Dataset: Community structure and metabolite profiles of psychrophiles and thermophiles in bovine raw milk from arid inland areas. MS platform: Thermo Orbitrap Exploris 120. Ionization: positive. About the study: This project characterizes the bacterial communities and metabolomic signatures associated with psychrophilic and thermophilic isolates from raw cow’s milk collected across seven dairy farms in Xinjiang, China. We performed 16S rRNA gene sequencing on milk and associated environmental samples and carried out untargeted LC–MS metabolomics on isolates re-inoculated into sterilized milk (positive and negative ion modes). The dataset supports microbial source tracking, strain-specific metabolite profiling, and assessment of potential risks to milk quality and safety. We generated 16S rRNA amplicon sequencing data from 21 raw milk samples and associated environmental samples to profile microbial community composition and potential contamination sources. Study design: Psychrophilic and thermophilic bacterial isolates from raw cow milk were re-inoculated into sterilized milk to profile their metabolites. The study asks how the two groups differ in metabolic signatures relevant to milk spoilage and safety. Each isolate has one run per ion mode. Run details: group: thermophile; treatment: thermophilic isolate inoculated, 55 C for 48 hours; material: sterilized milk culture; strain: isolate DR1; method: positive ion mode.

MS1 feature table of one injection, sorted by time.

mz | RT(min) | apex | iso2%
340.2101 | 4.07 | 8.6e4 | -
359.7144 | 4.07 | 6.9e4 | -
324.4211 | 4.07 | 6.8e4 | -
258.9799 | 4.08 | 1.4e5 | -
181.1017 | 4.08 | 1.9e5 | -
259.1806 | 4.09 | 1.2e5 | -
577.1567 | 4.10 | 1.4e5 | -
355.2026 | 4.10 | 1.2e5 | -
431.2960 | 4.10 | 7.3e4 | -
259.3812 | 4.10 | 7.1e4 | -
740.4666 | 4.10 | 5.7e4 | -
639.1933 | 4.10 | 5.6e4 | -
379.2499 | 4.10 | 2.3e5 | -
155.1070 | 4.10 | 1.6e5 | -
370.7365 | 4.10 | 1.3e5 | -
173.1176 | 4.10 | 8.2e4 | -
362.2233 | 4.10 | 7.5e4 | -
381.7275 | 4.10 | 7.2e4 | -
217.1915 | 4.10 | 6.4e4 | -
334.7306 | 4.11 | 2.7e5 | -
109.1014 | 4.11 | 1.0e5 | -
460.3125 | 4.11 | 7.0e4 | -
251.1761 | 4.11 | 5.8e4 | -
284.1864 | 4.11 | 5.6e4 | -
363.4895 | 4.11 | 5.6e4 | -
413.3023 | 4.12 | 1.2e5 | -
603.3428 | 4.12 | 5.5e4 | -
351.9812 | 4.12 | 5.8e4 | -
268.1864 | 4.13 | 1.0e5 | -
323.9747 | 4.13 | 8.6e4 | -
567.3654 | 4.13 | 8.3e4 | -
345.4862 | 4.13 | 6.4e4 | -
195.0882 | 4.13 | 2.9e5 | -
401.2629 | 4.13 | 2.6e5 | -
445.6372 | 4.13 | 2.3e5 | -
668.4534 | 4.13 | 2.0e5 | -
153.0775 | 4.13 | 1.1e5 | -
392.7497 | 4.13 | 1.1e5 | -
290.7923 | 4.13 | 1.0e5 | -
217.0701 | 4.13 | 9.3e4 | -
724.9676 | 4.13 | 8.1e4 | -
384.2362 | 4.13 | 7.4e4 | -
403.7407 | 4.13 | 5.9e4 | -
334.4798 | 4.14 | 3.3e5 | -
323.7240 | 4.14 | 1.8e5 | -
483.9823 | 4.14 | 5.8e4 | -
446.3064 | 4.14 | 9.0e4 | -
411.2865 | 4.14 | 7.0e4 | -
363.2386 | 4.15 | 1.1e5 | -
267.7852 | 4.15 | 2.4e5 | -
267.9860 | 4.15 | 2.2e5 | -
429.2368 | 4.15 | 1.4e5 | -
291.0984 | 4.15 | 7.6e4 | -
483.6480 | 4.15 | 6.2e4 | -
124.0872 | 4.16 | 4.3e5 | -
182.1908 | 4.16 | 4.1e5 | -
102.0341 | 4.16 | 2.6e5 | -
667.9518 | 4.16 | 2.4e5 | -
423.2762 | 4.16 | 2.3e5 | -
362.9878 | 4.16 | 1.1e5 | -
469.3281 | 4.16 | 8.8e4 | -
414.7628 | 4.16 | 8.2e4 | -
173.0787 | 4.16 | 6.7e4 | -
445.9716 | 4.16 | 2.1e5 | -
191.1436 | 4.16 | 1.0e5 | -
211.1670 | 4.16 | 8.7e4 | -
352.2323 | 4.16 | 8.3e4 | -
133.1015 | 4.16 | 5.7e4 | -
371.2075 | 4.16 | 9.2e4 | -
650.3974 | 4.16 | 5.6e4 | -
209.1542 | 4.17 | 8.9e4 | -
445.2893 | 4.18 | 1.6e5 | -
436.7760 | 4.18 | 5.5e4 | -
395.2916 | 4.19 | 3.0e5 | -
321.2230 | 4.19 | 6.5e4 | -
345.7371 | 4.19 | 6.3e4 | -
276.5903 | 4.20 | 5.7e4 | -
467.3024 | 4.20 | 1.8e5 | -
458.7893 | 4.20 | 6.5e4 | -
290.5916 | 4.21 | 9.5e4 | -
241.2043 | 4.21 | 2.1e5 | -
668.9550 | 4.21 | 9.9e4 | -
493.1354 | 4.22 | 1.0e5 | -
228.2328 | 4.22 | 7.9e4 | -
489.3158 | 4.23 | 1.8e5 | -
393.1896 | 4.23 | 6.0e4 | -
273.1681 | 4.23 | 3.0e5 | -
191.1436 | 4.23 | 9.9e4 | -
373.2232 | 4.23 | 8.9e4 | -
395.2054 | 4.23 | 6.4e4 | -
200.5215 | 4.24 | 3.7e5 | -
208.0610 | 4.24 | 3.0e5 | -
251.1860 | 4.24 | 1.9e5 | -
469.3283 | 4.24 | 1.6e5 | -
211.1699 | 4.24 | 1.5e5 | -
511.3288 | 4.24 | 1.1e5 | -
226.0717 | 4.24 | 1.0e5 | -
133.1015 | 4.24 | 5.8e4 | -
511.8304 | 4.25 | 5.9e4 | -
393.2761 | 4.26 | 1.5e5 | -
